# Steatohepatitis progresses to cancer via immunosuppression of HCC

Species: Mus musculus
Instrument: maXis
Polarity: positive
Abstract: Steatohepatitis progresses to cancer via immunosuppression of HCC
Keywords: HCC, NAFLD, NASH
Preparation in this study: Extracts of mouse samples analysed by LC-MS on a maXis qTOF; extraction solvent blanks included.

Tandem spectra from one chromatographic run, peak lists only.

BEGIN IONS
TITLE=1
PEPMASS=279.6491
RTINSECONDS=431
86.095 243
97.103 56
104.105 118
112.989 109
118.920 49
125.001 140
136.931 53
137.138 49
149.010 50
181.025 140
184.073 999
192.959 46
198.969 72
210.089 49
216.978 85
240.100 769
241.101 46
244.026 50
257.107 44
258.041 41
271.149 95
275.045 46
END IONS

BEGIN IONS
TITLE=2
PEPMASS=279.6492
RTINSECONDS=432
79.050 59
83.081 65
86.095 179
95.015 63
95.081 122
106.920 63
116.985 63
118.922 69
124.997 281
136.044 61
136.939 61
139.030 71
151.042 59
154.942 77
167.043 67
181.025 226
184.074 975
194.964 59
228.978 118
240.101 999
241.103 265
257.110 61
END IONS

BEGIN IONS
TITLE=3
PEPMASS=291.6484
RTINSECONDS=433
86.095 662
98.985 113
104.106 173
112.988 113
124.999 901
136.928 149
149.014 118
175.033 100
180.961 196
181.026 260
182.037 98
184.075 675
198.969 157
200.103 90
216.975 126
216.988 149
227.054 129
227.138 90
240.099 999
241.105 93
254.202 98
255.135 108
END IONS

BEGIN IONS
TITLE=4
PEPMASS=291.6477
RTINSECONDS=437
81.066 156
86.092 292
104.104 169
124.997 175
162.947 162
170.916 214
175.157 214
181.026 266
184.073 590
187.121 208
190.963 156
221.114 208
226.949 201
240.100 999
241.081 175
242.061 214
250.161 214
259.161 162
270.119 175
283.110 182
284.050 260
288.687 169
END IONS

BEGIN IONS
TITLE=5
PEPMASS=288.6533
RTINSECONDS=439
79.052 248
86.096 326
91.049 198
95.084 383
104.105 623
125.001 623
162.944 205
177.922 248
181.026 198
184.075 999
196.927 397
214.946 298
218.146 248
238.175 269
240.101 553
250.212 269
252.958 198
254.098 326
256.006 623
259.123 213
274.013 326
279.154 241
END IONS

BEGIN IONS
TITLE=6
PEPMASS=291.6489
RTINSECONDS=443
79.052 178
104.105 530
109.100 188
112.987 215
118.921 325
124.997 389
130.999 503
136.931 178
145.102 188
149.017 258
154.944 225
162.947 302
180.958 268
181.029 309
184.073 999
198.967 399
210.969 295
219.175 181
228.982 278
240.096 342
275.202 181
283.147 211
END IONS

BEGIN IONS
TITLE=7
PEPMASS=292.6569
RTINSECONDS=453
85.100 180
104.109 143
107.085 143
112.993 322
127.117 159
129.073 143
136.933 169
139.032 153
154.952 164
180.025 476
184.074 830
198.968 338
205.073 169
213.882 180
216.977 248
228.978 264
240.105 999
253.115 169
256.132 143
263.045 148
275.201 359
287.131 164
END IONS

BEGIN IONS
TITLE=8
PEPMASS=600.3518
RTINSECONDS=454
122.059 316
134.062 63
140.069 114
152.071 223
170.081 38
188.093 514
189.094 91
206.101 112
220.037 248
221.048 45
266.281 46
276.065 194
516.309 909
517.313 256
518.322 48
546.321 165
547.322 83
564.333 355
565.334 182
582.334 192
583.341 98
600.351 999
END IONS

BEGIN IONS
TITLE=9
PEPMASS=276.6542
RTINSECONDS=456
86.096 333
112.992 162
123.113 152
137.069 266
149.090 181
180.962 219
184.075 999
216.132 314
216.982 171
219.219 266
226.944 323
230.151 247
234.067 228
239.231 323
244.023 342
244.134 276
253.145 247
254.971 181
256.008 190
274.276 238
END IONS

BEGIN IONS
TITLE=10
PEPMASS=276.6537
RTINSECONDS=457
81.064 500
93.066 603
97.103 569
104.106 448
112.988 362
118.917 276
128.964 258
149.014 482
161.131 413
184.073 999
228.979 465
231.128 413
246.989 482
247.108 551
255.948 603
256.015 413
258.003 344
258.746 672
259.206 362
268.147 569
272.319 396
274.952 344
END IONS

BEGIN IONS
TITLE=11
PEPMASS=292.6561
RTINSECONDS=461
79.053 183
82.063 183
107.088 171
118.921 250
119.083 341
136.931 548
161.017 189
165.036 183
167.048 311
180.959 231
181.961 299
184.076 999
198.962 195
216.981 402
221.117 189
240.099 219
248.151 262
251.204 207
254.993 231
276.211 225
283.000 177
284.146 183
END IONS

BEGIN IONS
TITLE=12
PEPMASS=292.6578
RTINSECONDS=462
80.054 325
86.093 301
104.107 963
112.986 385
123.116 445
124.999 758
163.014 301
164.982 349
166.097 361
167.047 987
180.023 301
184.076 999
187.056 481
191.004 313
201.166 349
203.113 433
207.213 313
236.985 325
240.098 783
277.174 361
277.204 325
282.080 313
END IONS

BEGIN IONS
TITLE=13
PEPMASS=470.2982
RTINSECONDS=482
97.099 36
98.983 213
155.011 999
156.015 34
173.021 235
229.048 410
297.280 54
327.291 43
395.257 101
468.311 45
470.297 130
END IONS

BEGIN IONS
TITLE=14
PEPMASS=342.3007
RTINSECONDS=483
83.083 64
93.067 102
95.084 66
109.100 61
123.117 51
133.102 48
135.114 75
151.145 61
245.225 59
261.221 78
264.270 167
279.236 191
282.281 161
297.242 46
306.283 116
309.277 103
318.203 46
324.291 999
325.295 322
326.296 51
327.300 42
342.305 501
END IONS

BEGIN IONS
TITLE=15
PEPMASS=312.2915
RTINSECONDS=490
81.065 104
85.097 133
97.063 104
121.103 178
123.043 122
147.118 122
172.951 100
184.035 111
233.197 130
235.118 100
246.986 107
253.274 163
254.126 192
263.135 185
263.241 104
270.279 207
272.285 122
294.244 137
294.290 185
295.305 122
305.230 130
312.295 999
END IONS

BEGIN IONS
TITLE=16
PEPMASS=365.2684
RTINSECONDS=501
93.070 24
95.093 19
130.999 27
149.109 66
164.123 24
168.089 24
174.092 19
227.221 20
250.897 24
257.163 24
292.844 21
307.253 21
333.652 22
345.293 28
345.330 127
346.322 33
348.333 26
349.279 19
353.732 21
363.252 107
363.338 202
365.269 999
END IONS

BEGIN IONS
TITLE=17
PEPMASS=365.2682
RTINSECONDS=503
81.068 42
119.084 29
129.101 37
133.087 43
149.105 128
150.104 27
152.119 33
163.119 36
177.164 39
212.105 31
224.197 33
264.214 27
264.259 27
292.893 38
297.030 26
345.321 172
347.255 31
347.337 38
348.696 33
363.248 113
363.334 344
365.267 999
END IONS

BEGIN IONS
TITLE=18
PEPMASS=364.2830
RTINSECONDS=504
86.099 41
109.103 35
149.105 36
163.075 30
163.126 38
319.183 31
319.309 25
332.311 53
342.286 23
345.328 250
346.246 24
346.330 49
353.311 43
361.991 17
362.233 36
362.288 31
362.333 41
364.282 999
END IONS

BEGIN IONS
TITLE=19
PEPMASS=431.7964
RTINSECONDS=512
80.891 23
104.107 62
125.000 40
132.098 41
162.945 24
180.963 27
184.070 151
191.183 29
258.046 23
273.224 28
291.171 109
299.672 44
320.683 24
321.209 58
339.225 183
340.228 71
357.231 131
359.252 50
375.241 33
429.284 38
430.290 39
431.794 999
END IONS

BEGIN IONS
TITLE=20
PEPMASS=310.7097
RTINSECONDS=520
97.986 71
107.068 43
109.100 63
119.085 43
163.151 62
189.161 60
203.178 96
231.160 294
240.164 402
241.176 47
249.172 186
267.288 80
287.693 168
292.225 46
292.261 88
296.704 96
299.202 999
299.703 382
300.196 49
308.207 230
308.710 59
309.141 68
END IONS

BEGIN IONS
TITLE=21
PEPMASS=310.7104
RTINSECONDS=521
95.086 92
97.992 145
119.084 69
121.103 64
123.113 66
135.125 105
175.146 85
209.099 85
213.191 75
231.159 288
232.160 105
240.166 417
247.244 73
249.168 236
292.264 144
293.265 82
296.700 99
298.883 85
299.202 999
299.705 476
300.205 174
308.207 208
END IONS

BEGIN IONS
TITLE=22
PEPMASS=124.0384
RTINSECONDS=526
100.033 46
124.038 999
END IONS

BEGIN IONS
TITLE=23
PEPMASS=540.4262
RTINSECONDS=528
81.068 48
98.983 68
104.107 182
123.114 66
125.002 118
155.012 46
173.092 64
184.074 803
283.265 347
284.269 90
339.221 51
340.319 540
341.322 157
355.322 159
366.336 51
478.246 60
520.374 48
531.319 46
537.248 255
538.251 184
538.388 527
540.426 999
END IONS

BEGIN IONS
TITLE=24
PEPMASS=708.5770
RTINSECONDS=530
184.074 52
185.079 32
321.241 318
322.244 87
410.325 999
411.258 40
411.328 185
412.329 38
END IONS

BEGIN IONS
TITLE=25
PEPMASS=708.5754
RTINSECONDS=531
184.072 55
321.241 291
322.248 67
410.325 999
411.327 211
439.363 30
END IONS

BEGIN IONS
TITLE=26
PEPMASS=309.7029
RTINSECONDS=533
131.084 139
135.115 146
181.105 309
183.003 146
204.069 143
230.152 428
239.159 958
244.181 143
245.223 255
248.161 493
257.169 146
265.251 139
286.684 489
287.221 221
291.161 184
297.195 143
298.193 754
298.695 999
299.201 160
299.676 143
307.202 666
307.708 306
END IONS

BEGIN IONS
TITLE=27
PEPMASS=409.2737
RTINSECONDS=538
83.082 115
97.104 53
98.983 220
123.117 40
127.014 182
148.057 60
154.949 41
155.010 649
155.083 38
156.016 44
175.156 59
183.042 999
191.000 47
225.222 49
283.267 185
313.203 60
353.253 47
371.275 62
380.276 52
407.272 56
407.366 62
409.275 344
END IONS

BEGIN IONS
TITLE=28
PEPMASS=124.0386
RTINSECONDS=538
95.084 40
124.038 999
END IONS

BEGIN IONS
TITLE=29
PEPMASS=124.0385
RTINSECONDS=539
78.016 27
124.038 999
END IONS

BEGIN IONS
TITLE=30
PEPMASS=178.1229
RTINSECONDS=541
119.050 304
160.044 79
167.028 106
178.125 999
END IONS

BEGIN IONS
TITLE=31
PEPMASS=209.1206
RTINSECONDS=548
84.960 139
112.993 66
119.085 78
125.033 87
130.997 181
133.105 66
137.055 75
143.058 92
144.007 54
149.010 127
150.073 61
162.004 45
167.026 101
172.105 68
181.107 80
185.131 57
191.067 61
203.183 61
209.121 999
END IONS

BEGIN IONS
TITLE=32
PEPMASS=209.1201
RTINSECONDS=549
87.928 113
93.068 406
97.064 117
115.053 70
125.033 109
125.985 90
131.001 199
133.098 78
143.998 121
149.013 515
150.066 507
158.111 70
168.081 90
168.911 187
172.103 98
178.113 125
181.107 289
183.119 133
192.101 78
197.011 86
203.178 90
209.118 999
END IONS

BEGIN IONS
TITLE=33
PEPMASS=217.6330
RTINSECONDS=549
83.083 112
84.088 146
86.100 146
110.102 233
121.099 121
123.102 112
130.966 112
130.996 250
149.019 263
150.006 151
153.128 202
164.997 112
175.034 168
182.037 146
192.119 134
193.115 121
195.124 164
197.073 177
197.119 999
197.219 146
206.128 943
215.125 121
END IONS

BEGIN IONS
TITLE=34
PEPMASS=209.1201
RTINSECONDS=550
79.053 92
84.961 113
85.097 67
97.099 97
107.079 64
118.999 64
121.064 58
126.041 97
131.001 170
132.998 60
140.048 74
143.078 85
149.008 189
149.059 101
153.082 62
163.141 87
166.099 69
167.027 60
172.102 138
181.108 113
200.115 64
209.119 999
END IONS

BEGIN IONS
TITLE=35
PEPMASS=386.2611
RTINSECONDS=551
91.052 48
95.084 83
132.050 34
135.115 39
143.038 32
149.012 60
150.057 49
172.105 49
181.103 29
197.112 33
200.115 31
209.123 128
218.127 82
264.249 27
337.210 96
337.277 78
341.278 29
343.194 78
384.322 29
384.353 36
384.374 39
386.258 999
END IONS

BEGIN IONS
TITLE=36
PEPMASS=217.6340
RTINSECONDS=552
81.069 161
97.063 55
109.103 55
111.117 51
123.115 48
131.002 175
148.991 46
149.012 342
149.135 60
150.143 60
161.143 56
167.020 161
168.009 46
183.114 55
193.028 51
197.121 999
198.122 60
199.179 71
199.925 72
203.180 46
206.126 531
207.136 71
END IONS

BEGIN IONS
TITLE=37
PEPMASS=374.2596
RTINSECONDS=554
107.088 42
121.103 85
131.002 93
133.100 56
135.116 46
163.148 61
175.147 47
179.144 42
197.121 95
206.128 71
245.227 269
246.233 51
263.196 49
263.239 716
264.240 112
319.198 79
337.206 333
337.275 253
338.212 58
355.288 62
356.297 48
374.260 999
END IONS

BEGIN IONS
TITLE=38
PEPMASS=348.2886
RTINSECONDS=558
89.060 30
103.047 32
121.099 44
123.087 62
151.092 32
151.113 84
189.043 35
207.175 35
242.138 49
244.091 35
273.275 31
300.231 35
304.238 31
317.192 30
319.194 30
321.209 34
330.164 41
333.261 27
339.219 30
341.177 41
346.204 28
348.290 999
END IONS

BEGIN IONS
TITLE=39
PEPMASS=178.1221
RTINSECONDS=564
109.969 95
119.053 128
168.100 315
178.126 999
END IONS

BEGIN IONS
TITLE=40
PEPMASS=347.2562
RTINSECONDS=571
75.039 61
121.067 34
129.100 51
133.101 36
151.089 44
158.100 34
187.147 31
193.126 51
217.199 38
222.004 41
237.218 23
265.193 33
303.137 31
328.135 33
329.686 38
331.315 34
339.200 25
345.152 36
345.214 34
345.333 52
347.259 999
END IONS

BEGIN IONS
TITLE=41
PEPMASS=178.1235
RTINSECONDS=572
110.071 125
131.004 63
135.928 77
137.015 107
137.061 111
149.008 88
178.124 999
END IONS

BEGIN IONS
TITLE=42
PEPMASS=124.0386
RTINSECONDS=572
123.091 27
124.039 999
124.087 556
END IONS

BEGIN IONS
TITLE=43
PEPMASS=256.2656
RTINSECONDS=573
83.082 63
85.063 63
85.101 105
93.067 63
97.103 60
102.089 70
109.097 120
117.027 85
126.021 80
136.123 78
139.110 83
157.975 60
163.155 68
170.080 60
186.013 88
188.001 73
210.127 70
219.195 68
219.211 65
237.186 63
241.219 75
256.267 999
END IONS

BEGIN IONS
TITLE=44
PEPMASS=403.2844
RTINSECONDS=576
113.092 31
120.083 67
131.083 30
163.025 23
175.109 22
213.844 23
219.215 23
246.989 25
265.259 25
296.258 24
298.259 35
299.265 21
324.280 44
342.232 21
359.261 22
360.264 32
360.769 37
383.364 26
400.791 32
401.213 21
401.276 146
403.283 999
END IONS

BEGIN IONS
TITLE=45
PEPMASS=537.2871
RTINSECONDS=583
86.095 47
104.105 79
125.000 22
142.025 28
184.075 76
264.274 22
282.280 37
300.293 43
327.202 33
376.280 24
421.247 40
422.244 54
424.265 22
437.270 82
438.268 24
449.238 30
493.219 29
509.294 112
510.289 52
522.262 32
535.303 98
537.284 999
END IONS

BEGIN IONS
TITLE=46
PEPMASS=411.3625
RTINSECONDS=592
86.099 87
121.102 116
151.152 90
159.121 124
161.134 100
163.153 127
175.145 103
177.163 116
189.163 206
191.176 150
203.180 185
205.192 90
215.181 97
221.194 111
253.044 97
259.264 116
337.197 103
355.207 169
367.161 92
408.781 90
409.336 163
411.367 999
END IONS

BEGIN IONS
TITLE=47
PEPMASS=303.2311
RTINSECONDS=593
85.075 68
105.065 39
107.087 39
109.025 44
111.116 52
113.056 71
121.102 43
129.101 48
133.090 57
135.122 57
157.105 46
161.110 41
177.162 60
211.032 50
223.170 52
228.105 41
256.104 50
257.101 59
287.264 60
288.250 64
289.219 60
303.230 999
END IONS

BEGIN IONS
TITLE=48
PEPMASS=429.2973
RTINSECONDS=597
93.068 32
120.081 65
149.093 48
159.103 31
166.085 141
177.160 39
189.163 69
190.175 25
207.189 42
233.192 39
274.232 26
346.302 33
359.186 28
367.281 27
382.330 40
386.768 29
409.345 25
427.195 40
427.228 37
427.303 78
427.371 37
429.298 999
END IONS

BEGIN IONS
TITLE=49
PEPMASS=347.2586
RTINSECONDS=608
95.085 577
122.104 359
123.090 421
143.070 375
156.093 296
161.110 312
181.099 265
205.168 484
263.053 328
271.059 296
307.142 203
311.285 390
317.998 406
325.259 406
328.281 172
329.252 281
345.168 296
345.241 999
345.337 343
END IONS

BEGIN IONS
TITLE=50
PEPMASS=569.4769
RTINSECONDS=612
95.085 66
97.099 72
111.116 166
121.103 132
125.096 73
186.151 62
217.194 216
235.204 234
245.226 105
253.214 688
254.218 121
263.238 317
271.230 999
272.229 205
281.251 711
282.252 154
282.278 91
299.259 526
300.275 111
418.136 63
567.414 92
569.483 146
END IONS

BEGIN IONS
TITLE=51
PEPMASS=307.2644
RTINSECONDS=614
81.068 500
83.085 673
98.064 999
110.101 434
117.066 673
119.085 478
148.880 782
173.131 565
188.151 369
195.140 326
196.138 565
202.090 326
212.196 630
267.090 434
305.153 391
END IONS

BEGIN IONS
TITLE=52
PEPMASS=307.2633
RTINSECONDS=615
95.084 999
138.066 375
138.103 400
142.121 150
152.151 375
173.130 137
193.194 225
201.164 350
210.189 237
239.194 237
248.110 137
262.849 337
263.242 337
265.051 287
290.273 225
305.096 250
305.301 262
END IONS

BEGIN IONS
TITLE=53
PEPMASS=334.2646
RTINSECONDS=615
75.041 139
84.088 120
85.103 182
105.068 229
152.110 120
175.145 182
177.132 158
186.120 153
187.132 291
189.840 143
195.132 368
196.120 201
204.136 387
205.145 148
259.866 167
291.127 139
314.275 158
315.275 124
317.304 124
332.291 497
332.339 574
334.263 999
END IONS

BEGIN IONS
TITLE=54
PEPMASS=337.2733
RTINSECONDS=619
122.071 12
151.052 6
156.044 11
161.073 11
179.140 18
191.152 17
197.085 12
245.291 14
250.813 10
264.121 12
267.954 14
279.094 15
280.881 13
313.200 18
320.158 11
321.320 22
329.758 9
335.180 15
335.215 15
335.262 14
335.318 16
337.273 999
END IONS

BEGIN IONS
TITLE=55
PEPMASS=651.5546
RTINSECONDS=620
337.026 84
337.272 999
338.276 165
339.286 74
393.090 76
525.184 71
581.246 202
582.242 42
637.305 405
638.308 102
END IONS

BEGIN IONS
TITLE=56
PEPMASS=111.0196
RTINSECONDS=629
78.997 428
97.007 385
98.006 999
100.014 285
100.940 400
106.014 742
107.010 400
END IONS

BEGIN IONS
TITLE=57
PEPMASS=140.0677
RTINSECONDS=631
80.992 125
96.074 155
128.964 76
130.020 83
136.966 45
140.070 999
END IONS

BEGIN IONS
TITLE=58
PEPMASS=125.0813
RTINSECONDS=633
84.957 100
101.948 135
115.963 311
116.972 135
125.081 999
END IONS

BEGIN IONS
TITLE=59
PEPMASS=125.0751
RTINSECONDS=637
113.038 562
115.963 999
END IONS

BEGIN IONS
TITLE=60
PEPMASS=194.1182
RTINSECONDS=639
135.045 287
150.052 90
166.971 59
188.993 34
194.121 999
END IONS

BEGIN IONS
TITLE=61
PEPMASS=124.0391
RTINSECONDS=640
107.922 26
124.040 999
END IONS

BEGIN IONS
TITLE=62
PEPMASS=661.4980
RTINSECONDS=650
143.113 55
184.075 149
215.151 57
255.307 51
299.256 155
337.234 898
338.240 356
347.259 165
364.255 64
384.143 55
389.160 60
495.257 131
496.278 73
521.495 73
551.331 70
552.332 94
657.547 64
658.538 145
659.434 50
659.480 185
659.560 108
661.501 999
END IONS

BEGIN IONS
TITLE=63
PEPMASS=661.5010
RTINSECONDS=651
184.069 56
208.224 38
279.271 58
299.258 178
300.265 44
337.235 999
338.238 175
347.256 159
348.261 69
364.276 52
378.277 41
495.263 60
520.479 65
521.479 37
657.482 48
657.531 52
658.464 49
658.495 52
658.550 164
659.482 96
659.546 80
661.503 966
END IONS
